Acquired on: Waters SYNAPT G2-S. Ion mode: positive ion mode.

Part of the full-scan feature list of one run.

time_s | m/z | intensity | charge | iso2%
14 | 101.940 | 3.7e2 | - | -
42 | 126.103 | 2.2e3 | - | -
42 | 109.077 | 2.0e3 | - | -
46 | 130.087 | 2.4e3 | - | -
51 | 110.060 | 2.3e3 | - | -
51 | 152.071 | 2.2e3 | - | -
51 | 227.102 | 2.1e3 | - | -
51 | 172.097 | 1.9e3 | - | -
51 | 114.092 | 1.9e3 | - | -
51 | 186.077 | 1.8e3 | - | -
51 | 143.034 | 1.7e3 | - | -
51 | 110.072 | 1.7e3 | - | -
51 | 170.082 | 1.6e3 | - | -
51 | 453.124 | 1.5e3 | - | -
51 | 129.066 | 1.4e3 | - | -
51 | 158.130 | 1.3e3 | - | -
51 | 332.096 | 1.2e3 | - | -
51 | 187.072 | 1.2e3 | - | -
51 | 167.033 | 9.3e2 | - | -
51 | 125.023 | 9.0e2 | - | -
54 | 262.888 | 1.9e3 | - | -
54 | 187.108 | 1.7e3 | - | -
54 | 185.043 | 1.5e3 | - | -
54 | 158.913 | 1.4e3 | - | -
59 | 322.039 | 1.9e3 | - | -
59 | 328.950 | 1.7e3 | - | -
59 | 136.015 | 1.3e3 | - | -
59 | 150.019 | 1.3e3 | - | -
59 | 129.019 | 1.2e3 | - | -
59 | 274.073 | 9.2e2 | - | -
59 | 372.924 | 5.4e2 | - | -
62 | 203.049 | 2.4e3 | - | -
62 | 444.989 | 1.7e3 | - | -
62 | 159.065 | 1.2e3 | - | -
62 | 124.992 | 7.1e2 | - | -
62 | 186.992 | 7.1e2 | - | -
62 | 223.072 | 3.5e2 | - | -
66 | 158.061 | 2.2e3 | - | -
66 | 197.006 | 2.2e3 | - | -
66 | 180.052 | 2.0e3 | - | -
66 | 242.046 | 1.9e3 | - | -
66 | 132.045 | 1.7e3 | - | -
66 | 265.086 | 1.5e3 | - | -
66 | 298.055 | 1.0e3 | - | -
66 | 223.106 | 7.2e2 | - | -
71 | 116.108 | 2.0e3 | - | -
71 | 143.035 | 1.8e3 | - | -
71 | 226.069 | 1.5e3 | - | -
71 | 194.044 | 1.3e3 | - | -
71 | 209.094 | 8.6e2 | - | -
71 | 280.045 | 6.3e2 | - | -
74 | 213.124 | 1.8e3 | - | -
74 | 245.150 | 1.8e3 | - | -
74 | 213.037 | 1.6e3 | - | -
74 | 156.065 | 1.5e3 | - | -
74 | 201.074 | 1.5e3 | - | -
74 | 442.105 | 1.5e3 | - | -
74 | 288.119 | 1.3e3 | - | -
74 | 310.101 | 1.2e3 | - | -
74 | 136.932 | 1.1e3 | - | -
74 | 293.054 | 7.3e2 | - | -
74 | 141.959 | 4.8e2 | - | -
79 | 267.132 | 8.7e2 | - | -
79 | 140.046 | 7.8e2 | - | -
79 | 281.074 | 7.3e2 | - | -
79 | 208.059 | 4.3e2 | - | -
82 | 142.098 | 2.1e3 | - | -
82 | 165.067 | 1.8e3 | - | -
82 | 185.093 | 1.6e3 | - | -
82 | 244.154 | 1.2e3 | - | -
82 | 156.139 | 1.2e3 | - | -
82 | 167.083 | 8.9e2 | - | -
82 | 596.195 | 6.7e2 | - | -
82 | 243.160 | 3.3e2 | - | -
87 | 172.037 | 2.4e3 | - | -
87 | 137.045 | 2.2e3 | - | -
87 | 175.049 | 2.0e3 | - | -
87 | 217.017 | 1.6e3 | - | -
87 | 234.043 | 1.2e3 | - | -
87 | 176.069 | 1.2e3 | - | -
87 | 143.002 | 9.9e2 | - | -
87 | 174.058 | 9.7e2 | - | -
87 | 283.081 | 8.3e2 | - | -
87 | 247.051 | 7.6e2 | - | -
87 | 104.071 | 6.7e2 | - | -
87 | 224.053 | 6.2e2 | - | -
87 | 152.058 | 5.0e2 | - | -
87 | 262.014 | 4.9e2 | - | -
87 | 139.989 | 2.0e2 | - | -
90 | 187.058 | 2.0e3 | - | -
90 | 350.143 | 8.8e2 | - | -
90 | 413.265 | 6.8e2 | - | -
94 | 112.076 | 1.9e3 | - | -
94 | 362.084 | 1.3e3 | - | -
94 | 217.118 | 1.0e3 | - | -
94 | 255.097 | 6.5e2 | - | -
94 | 126.972 | 3.6e2 | - | -
98 | 167.032 | 2.1e3 | - | -
98 | 155.082 | 1.8e3 | - | -
98 | 365.045 | 1.4e3 | - | -
98 | 251.137 | 1.4e3 | - | -
98 | 195.912 | 1.1e3 | - | -
98 | 119.017 | 8.7e2 | - | -
98 | 359.037 | 7.5e2 | - | -
98 | 182.997 | 4.9e2 | - | -
98 | 213.073 | 3.8e2 | - | -
102 | 353.083 | 2.4e3 | - | -
102 | 169.061 | 2.3e3 | - | -
102 | 265.084 | 2.3e3 | - | -
102 | 289.091 | 2.1e3 | - | -
102 | 140.071 | 2.0e3 | - | -
102 | 354.130 | 1.8e3 | - | -
102 | 137.988 | 8.7e2 | - | -
102 | 113.964 | 8.6e2 | - | -
107 | 135.031 | 2.3e3 | - | -
107 | 240.085 | 2.3e3 | - | -
107 | 156.065 | 2.1e3 | - | -
107 | 187.108 | 1.9e3 | - | -
110 | 237.087 | 1.7e3 | - | -
110 | 317.084 | 1.7e3 | - | -
110 | 341.048 | 1.7e3 | - | -
110 | 170.061 | 1.7e3 | - | -
110 | 366.139 | 1.6e3 | - | -
115 | 124.076 | 2.1e3 | - | -
115 | 205.097 | 2.0e3 | - | -
115 | 122.027 | 1.5e3 | - | -
115 | 220.061 | 1.4e3 | - | -
115 | 162.023 | 1.3e3 | - | -
119 | 222.113 | 1.7e3 | - | -
119 | 210.076 | 1.3e3 | - | -
119 | 204.103 | 1.1e3 | - | -
122 | 169.050 | 2.3e3 | - | -
122 | 128.071 | 2.0e3 | - | -
122 | 279.093 | 1.8e3 | - | -
122 | 383.096 | 1.7e3 | - | -
122 | 168.102 | 1.6e3 | - | -
122 | 240.088 | 1.4e3 | - | -
127 | 423.089 | 2.3e3 | - | -
127 | 174.055 | 2.1e3 | - | -
127 | 131.051 | 1.9e3 | - | -
127 | 218.082 | 1.9e3 | - | -
127 | 122.060 | 1.8e3 | - | -
127 | 304.121 | 1.6e3 | - | -
127 | 437.106 | 1.4e3 | - | -
127 | 206.082 | 1.3e3 | - | -
127 | 341.120 | 1.1e3 | - | -
131 | 232.097 | 2.3e3 | - | -
131 | 207.065 | 2.3e3 | - | -
131 | 371.096 | 2.3e3 | - | -
131 | 439.121 | 2.2e3 | - | -
131 | 428.158 | 1.4e3 | - | -
131 | 303.104 | 1.4e3 | - | -
136 | 145.102 | 2.0e3 | - | -
136 | 161.060 | 1.5e3 | - | -
136 | 117.071 | 1.2e3 | - | -
136 | 128.063 | 1.0e3 | - | -
139 | 359.131 | 2.0e3 | - | -
139 | 343.139 | 1.8e3 | - | -
139 | 187.113 | 1.7e3 | - | -
139 | 175.112 | 1.5e3 | - | -
139 | 211.096 | 1.4e3 | - | -
144 | 290.104 | 2.1e3 | - | -
144 | 259.077 | 1.9e3 | - | -
148 | 332.075 | 2.4e3 | - | -
148 | 293.100 | 1.8e3 | - | -
148 | 353.157 | 1.7e3 | - | -
148 | 351.143 | 1.7e3 | - | -
148 | 209.154 | 9.6e2 | - | -
151 | 384.134 | 2.3e3 | - | -
151 | 385.110 | 2.2e3 | - | -
151 | 207.138 | 2.0e3 | - | -
151 | 323.108 | 1.8e3 | - | -
151 | 260.089 | 1.7e3 | - | -
151 | 157.103 | 1.6e3 | - | -
151 | 189.128 | 1.4e3 | - | -
151 | 233.117 | 1.3e3 | - | -
156 | 295.153 | 2.3e3 | - | -
156 | 283.152 | 1.6e3 | - | -
156 | 191.144 | 1.1e3 | - | -
156 | 291.121 | 1.0e3 | - | -
156 | 454.211 | 8.1e2 | - | -
160 | 379.173 | 1.7e3 | - | -
160 | 121.102 | 1.6e3 | - | -
160 | 280.119 | 1.5e3 | - | -
160 | 245.079 | 1.4e3 | - | -
160 | 123.118 | 1.1e3 | - | -
164 | 172.976 | 2.1e3 | - | -
164 | 293.137 | 1.7e3 | - | -
164 | 267.157 | 1.4e3 | - | -
164 | 141.019 | 1.3e3 | - | -
164 | 109.102 | 1.2e3 | - | -
164 | 323.146 | 8.1e2 | - | -
168 | 290.141 | 2.0e3 | - | -
168 | 273.113 | 1.8e3 | - | -
168 | 331.135 | 1.6e3 | - | -
168 | 195.101 | 1.5e3 | - | -
168 | 279.097 | 1.3e3 | - | -
168 | 235.095 | 1.2e3 | - | -
168 | 453.174 | 7.6e2 | - | -
168 | 203.107 | 6.3e2 | - | -
